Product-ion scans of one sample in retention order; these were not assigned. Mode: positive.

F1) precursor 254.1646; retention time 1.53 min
**DOMINANT, over 30%** 195.1142	254.1630
**INTERMEDIATE, 5 to 30%** 125.0689	196.1157
**MINOR, up to 5%** 126.0743	167.1147

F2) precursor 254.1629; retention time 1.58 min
**DOMINANT, over 30%** 195.1135	254.1610
**INTERMEDIATE, 5 to 30%** 125.0713	167.1195	196.1157
**MINOR, up to 5%** 144.0467	157.0164

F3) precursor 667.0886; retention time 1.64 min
**DOMINANT, over 30%** 622.0294
**INTERMEDIATE, 5 to 30%** 185.1275	189.9677	212.9136	245.9519	265.9510	269.9520	288.9436	305.8863	309.9509	331.9581	393.9792	394.4205	396.7532	412.4861	455.9951	488.3658	503.7847	540.0079	622.9909	623.0346	663.6243
**MINOR, up to 5%** 181.0715	330.8928	474.3512	477.9816	558.0295	559.0259	621.9741

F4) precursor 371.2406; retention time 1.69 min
**DOMINANT, over 30%** 118.0883	254.1625
**INTERMEDIATE, 5 to 30%** 81.0321	119.0917	169.1189	195.1149	210.9992	216.9584	220.1036	236.0182	249.9249	254.1246	263.2613	285.8475	295.1956	313.0917	318.9071	339.2269	359.2283	369.3570

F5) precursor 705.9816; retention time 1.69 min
**DOMINANT, over 30%** 644.0168	705.9805
**INTERMEDIATE, 5 to 30%** 86.0953	230.9183	234.0157	268.9228	290.9777	292.9448	330.9593	374.9488	431.4553	455.9897	526.3299	581.9482	602.0251	603.0575	623.8311	643.9501	645.0146	661.0046	679.8130
**MINOR, up to 5%** 299.1929	326.9808	454.8678	530.9318	581.9882	603.2754

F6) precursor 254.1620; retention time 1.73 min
**DOMINANT, over 30%** 195.1134	254.1627
**INTERMEDIATE, 5 to 30%** 167.1205	196.1158	237.1374
**MINOR, up to 5%** 125.0713	126.0753	194.1309	212.1349

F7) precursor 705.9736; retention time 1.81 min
**DOMINANT, over 30%** 644.0103
**INTERMEDIATE, 5 to 30%** 208.1028	270.9188	308.9343	309.9440	359.0287	363.0731	381.0029	411.0732	517.7166	518.0043	563.7110	589.2794	596.1696	645.0159	645.8747	678.0052
**MINOR, up to 5%** 281.9373	363.9198	562.0087	581.8929	602.0504

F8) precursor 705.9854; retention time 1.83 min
**DOMINANT, over 30%** 644.0065
**INTERMEDIATE, 5 to 30%** 84.9568	86.0943	185.9445	187.0374	250.9103	289.9424	332.2120	346.9889	369.9614	373.9763	396.8622	408.4229	412.8833	420.7043	455.9937	465.2515	539.4352	547.9856	555.9517	570.9777	582.0079	585.6750	595.9567	599.9274	601.9221	602.0161	643.9312	645.0073	659.9720	663.9714	685.9841	705.9781

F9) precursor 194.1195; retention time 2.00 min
**DOMINANT, over 30%** 135.0439	194.1183
**INTERMEDIATE, 5 to 30%** 84.0773	118.9455	125.9636	130.0866	142.9794	146.9924	149.0054	169.9608	170.9742	175.0520

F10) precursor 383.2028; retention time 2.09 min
**DOMINANT, over 30%** 110.0709	115.0877	116.0721	117.9984	122.0834	156.0347	180.0188	198.0554	206.0408	227.1064	228.0182	231.0781	233.0693	237.1543	240.1461	248.0533	258.9916	260.0581	266.1457	268.1477	269.1330	276.9859	278.0731	286.1515	293.1101	297.1438	300.0010	324.1544	327.1480	342.0874	345.1800	348.8271	349.1559	358.9801	365.3313
**INTERMEDIATE, 5 to 30%** 298.1512

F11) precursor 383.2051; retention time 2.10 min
**DOMINANT, over 30%** 383.2038
**INTERMEDIATE, 5 to 30%** 139.9675	152.9894	181.1006	229.0504	268.1414	345.1542	363.1708
**MINOR, up to 5%** 99.0564	111.0022	115.0868	118.9776	126.0517	150.9679	168.0683	168.1093	194.9793	197.1278	202.1097	203.1845	217.1285	235.0711	235.1469	240.1181	240.1548	255.0744	255.9940	267.9499	287.1462	291.0219	297.1423	311.1381	342.1827	359.1357	366.1738	371.9966

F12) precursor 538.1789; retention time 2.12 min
**DOMINANT, over 30%** 362.1546	538.1824
**INTERMEDIATE, 5 to 30%** 129.1000	145.0982	196.0676	261.1028	273.0077	275.1186	291.0793	296.1072	301.0939	344.1391	345.1391	363.1526	368.0845	373.0729	462.5207	471.7639	476.3192
**MINOR, up to 5%** 161.0596	227.0700	254.1262	259.0304	259.0583	304.1905	305.0930	316.1466	319.1708	363.1104	364.1648	366.1199	371.1661	517.0273	519.2457	521.5262	528.6108

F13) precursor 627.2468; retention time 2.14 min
**DOMINANT, over 30%** 624.0318
**INTERMEDIATE, 5 to 30%** 168.0621	168.0795	179.0327	204.0886	213.9154	219.1425	225.9975	246.9274	246.9860	248.9294	253.9359	255.9176	267.9500	274.0908	292.1059	346.9891	352.9333	353.9523	415.4236	415.9913	416.9533	444.7313	456.9869	461.1549	473.1064	478.0215	479.0001	495.1844	542.0045	563.5542	622.9871	623.0451	623.9669	625.0393
**MINOR, up to 5%** 196.0564

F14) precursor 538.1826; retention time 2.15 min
**DOMINANT, over 30%** 344.1386	362.1477	538.1826
**INTERMEDIATE, 5 to 30%** 145.0468	187.1043	232.0962	247.9882	261.1069	316.1313	363.1525	400.4450	438.5033	443.0071	492.1865	495.0010	497.1245	513.2725	535.2347	535.8970
**MINOR, up to 5%** 172.0645	225.0877	239.0980	253.1237	267.0645	270.0869	270.1491	352.9796	366.1438	386.2069	389.0846	423.2585	426.0824	473.1286	521.8791	522.1709	536.1750

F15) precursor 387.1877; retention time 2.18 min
**DOMINANT, over 30%** 215.1403	387.1875
**INTERMEDIATE, 5 to 30%** 99.0536	145.0558	155.0843	162.0942	167.0173	173.0592	184.0693	205.1193	212.0373	216.1221	216.1413	223.1100	224.0963	228.1064	241.0563	252.0998	253.0802	270.1001	271.0062	295.7929	299.1369	301.1114	323.1706	341.1419	341.1865	349.1320	350.0630	367.1136	367.1497	369.1745	370.9563	385.0906	385.1241	385.2283

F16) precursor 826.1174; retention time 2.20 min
**DOMINANT, over 30%** 622.0283
**INTERMEDIATE, 5 to 30%** 188.0709	205.0972	623.0312
**MINOR, up to 5%** 146.0589	206.0994	245.9402	475.9958	540.0153

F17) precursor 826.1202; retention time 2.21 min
**DOMINANT, over 30%** 622.0291
**INTERMEDIATE, 5 to 30%** 188.0714	205.0964	393.9706	477.9893	540.0070	623.0337
**MINOR, up to 5%** 146.0575	558.0219

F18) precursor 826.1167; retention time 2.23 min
**DOMINANT, over 30%** 622.0297
**INTERMEDIATE, 5 to 30%** 188.0706	205.0981	540.0071	623.0318
**MINOR, up to 5%** 146.0596	206.0987	624.0350

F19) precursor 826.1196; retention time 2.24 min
**DOMINANT, over 30%** 622.0297
**INTERMEDIATE, 5 to 30%** 146.0602	188.0715	205.0968	206.1015	623.0315
**MINOR, up to 5%** 540.0008

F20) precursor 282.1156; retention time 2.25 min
**DOMINANT, over 30%** 110.0714	120.0811	123.0793	124.0858	166.0878	235.1084
**INTERMEDIATE, 5 to 30%** 111.0726	167.0893	221.1435	249.1372	253.1125	254.1168	267.1825	282.1128
**MINOR, up to 5%** 109.1003	119.0704	125.0867	126.0584	131.0495	144.0475	153.0257	163.0906	173.0884	174.1042	175.1246	185.0152	214.0751	219.0998	223.1360

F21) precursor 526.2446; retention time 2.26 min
**DOMINANT, over 30%** 526.2456
**INTERMEDIATE, 5 to 30%** 188.0768	189.0875	197.1007	227.0683	286.1443	329.1577	382.1293	413.1005	432.1663	432.2006	456.1978	466.2076	488.7305	499.2509	500.2395
**MINOR, up to 5%** 139.0863	155.0871	171.0788	172.1113	184.0588	185.0591	187.1101	220.0635	228.1378	301.1646	327.1387	328.1705	353.1202	371.1822	383.6749	437.7275	441.0573	465.7290	471.2107	517.2356

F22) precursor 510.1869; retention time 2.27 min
**DOMINANT, over 30%** 334.1558	335.1572	510.1878
**INTERMEDIATE, 5 to 30%** 120.0833	120.9862	124.0914	133.0609	183.1184	231.1152	233.0436	242.0602	277.0980	281.1181	285.1273	302.1050	314.1510	321.0390	402.1953	411.0161	473.1482
**MINOR, up to 5%** 180.0454	187.0696	223.0770	231.0799	243.0285	249.0613	260.0698	273.1274	284.1451	290.0198	305.1413	336.1567	354.0523	368.1883	417.1772	472.1657

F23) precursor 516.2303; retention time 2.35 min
**DOMINANT, over 30%** 215.1397	272.1612	516.2274
**INTERMEDIATE, 5 to 30%** 155.0820	245.0854	498.2181
**MINOR, up to 5%** 105.0011	126.0529	127.0849	128.0753	130.0468	154.0489	199.0722	216.1425	217.0723	249.0870	254.1224	254.1513	255.1047	255.1493	263.8928	271.9140	273.1629	302.1013	356.1371	356.1646	361.0474	368.1438	370.0255	393.0136	401.2010	402.2022	425.1907	488.0109	496.1102	513.1614

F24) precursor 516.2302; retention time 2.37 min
**DOMINANT, over 30%** 127.0858	215.1390	272.1614	516.2310
**INTERMEDIATE, 5 to 30%** 126.0523	155.0816	170.9967	171.0688	173.0807	202.0930	211.0919	217.0832	227.0924	246.0853	254.1451	264.0723	268.0431	273.1645	274.7884	283.0132	298.1454	302.1011	302.1354	306.0895	309.0874	368.2367	401.2086	402.2429	424.0857	439.1560	439.1919	452.2085	473.2722	498.2176	507.6668	514.2795

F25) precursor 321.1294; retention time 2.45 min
**DOMINANT, over 30%** 319.1372
**INTERMEDIATE, 5 to 30%** 261.1305

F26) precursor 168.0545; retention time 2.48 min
**DOMINANT, over 30%** 168.0544
**INTERMEDIATE, 5 to 30%** 79.0546	81.0676	84.9603	108.0302	119.8954	125.9849	126.0355	135.0487	139.0908	149.0121
**MINOR, up to 5%** 126.9481	143.9967

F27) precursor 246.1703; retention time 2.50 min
**DOMINANT, over 30%** 84.0820	85.0289	86.0993	168.0276	169.0886	177.0517	191.0244	206.1405	213.1434	225.8941	227.1069
**INTERMEDIATE, 5 to 30%** 85.0628	144.0910	155.0680	182.0769	199.1103	218.9551	230.1136	241.0005

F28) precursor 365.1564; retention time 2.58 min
**DOMINANT, over 30%** 363.1627	365.1591
**INTERMEDIATE, 5 to 30%** 305.1571	306.1629

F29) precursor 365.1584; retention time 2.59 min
**DOMINANT, over 30%** 363.1631
**INTERMEDIATE, 5 to 30%** 305.1578	365.1600

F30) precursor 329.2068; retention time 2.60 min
**DOMINANT, over 30%** 89.0597	133.0869	177.1117	327.2013
**INTERMEDIATE, 5 to 30%** 90.0603	134.0875	178.1153	221.1397	283.1767
**MINOR, up to 5%** 133.0650	239.1459

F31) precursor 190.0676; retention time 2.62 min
**DOMINANT, over 30%** 161.0646	190.0676
**INTERMEDIATE, 5 to 30%** 104.0408	111.0827	113.9858	116.0495	117.0418	123.9710	131.9753	133.0840	139.0469	159.0300	166.9618	168.0540	172.0357
**MINOR, up to 5%** 162.0526

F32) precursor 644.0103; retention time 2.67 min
**DOMINANT, over 30%** 641.0106	644.0093
**INTERMEDIATE, 5 to 30%** 96.0209	129.9606	213.0633	220.0054	298.1434	305.0887	314.0298	322.0912	324.1464	340.7828	347.9188	370.9517	378.0401	378.9844	412.8975	427.1597	460.5249	478.9963	482.4359	494.2319	499.1484	499.5644	511.2241	541.0054	542.0040	542.2358	545.2094	555.1345	564.7928	582.4120	596.0959	600.5831	610.6030	641.5059

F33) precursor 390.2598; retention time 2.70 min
**DOMINANT, over 30%** 89.0597	133.0854	371.2271
**INTERMEDIATE, 5 to 30%** 177.1118	372.2314	388.2557
**MINOR, up to 5%** 221.1377	283.1756	327.2029	373.2335

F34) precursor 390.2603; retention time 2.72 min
**DOMINANT, over 30%** 89.0600	133.0858	371.2277
**INTERMEDIATE, 5 to 30%** 177.1122	372.2307	388.2522
**MINOR, up to 5%** 134.0899	221.1401	327.2009	373.2333

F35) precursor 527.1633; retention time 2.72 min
**DOMINANT, over 30%** 106.0648	174.0590	324.1378	482.1718
**INTERMEDIATE, 5 to 30%** 128.0531	147.0925	151.0855	160.0430	173.0694	175.0889	189.0703	191.0835	201.0610	209.0947	218.0942	220.1087	235.0728	241.0600	248.1015	259.0668	264.0970	279.1181	292.0920	307.1099	325.1418	333.0947	334.0951	350.1140	351.1244	368.1259	410.1838	438.1838	483.1732	508.1487	527.1635
**MINOR, up to 5%** 146.9990

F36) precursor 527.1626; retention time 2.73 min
**DOMINANT, over 30%** 106.0649	174.0607	324.1379	333.0926	482.1692
**INTERMEDIATE, 5 to 30%** 128.0526	147.0923	151.0817	160.0439	173.0693	175.0878	189.0678	191.0852	209.0919	220.1103	248.1014	249.1069	259.0705	261.1087	262.0891	264.0973	279.1194	289.1052	292.0938	307.1125	308.1129	325.1415	326.1370	350.1154	367.1258	368.1289	438.1787	483.1804	508.1503	509.1534	527.1647

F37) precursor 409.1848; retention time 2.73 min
**DOMINANT, over 30%** 407.1888
**INTERMEDIATE, 5 to 30%** 349.1849	409.1885

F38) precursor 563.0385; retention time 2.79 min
**DOMINANT, over 30%** 293.0149
**INTERMEDIATE, 5 to 30%** 294.0170	295.0114	311.0207
**MINOR, up to 5%** 156.0113	271.0359	328.1620

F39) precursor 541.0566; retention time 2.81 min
**DOMINANT, over 30%** 156.0121	271.0326
**INTERMEDIATE, 5 to 30%** 272.0361	273.0301
**MINOR, up to 5%** 116.0277	157.0122

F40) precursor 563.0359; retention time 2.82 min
**DOMINANT, over 30%** 293.0138
**INTERMEDIATE, 5 to 30%** 108.0427	115.0854	193.0111	199.0990	268.1026	269.9340	271.0294	271.1354	276.1367	294.0182	303.0328	311.0244	321.2303	325.0798	328.1791	348.1360	351.1013	401.0323	405.0566	408.6947	413.2049	415.2531	421.0411	423.0863	445.0787	460.7731	474.1325	486.1382	502.1760	503.9731	504.1396	510.0811	521.8891	527.6361	561.2628

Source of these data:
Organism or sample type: Homo sapiens
Acquired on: maXis impact HD
Material: stool (fecal swab)
Method: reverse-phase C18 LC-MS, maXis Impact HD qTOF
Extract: 90% ethanol-water
Title: American Gut Phase 1 - Metabolomics
Repository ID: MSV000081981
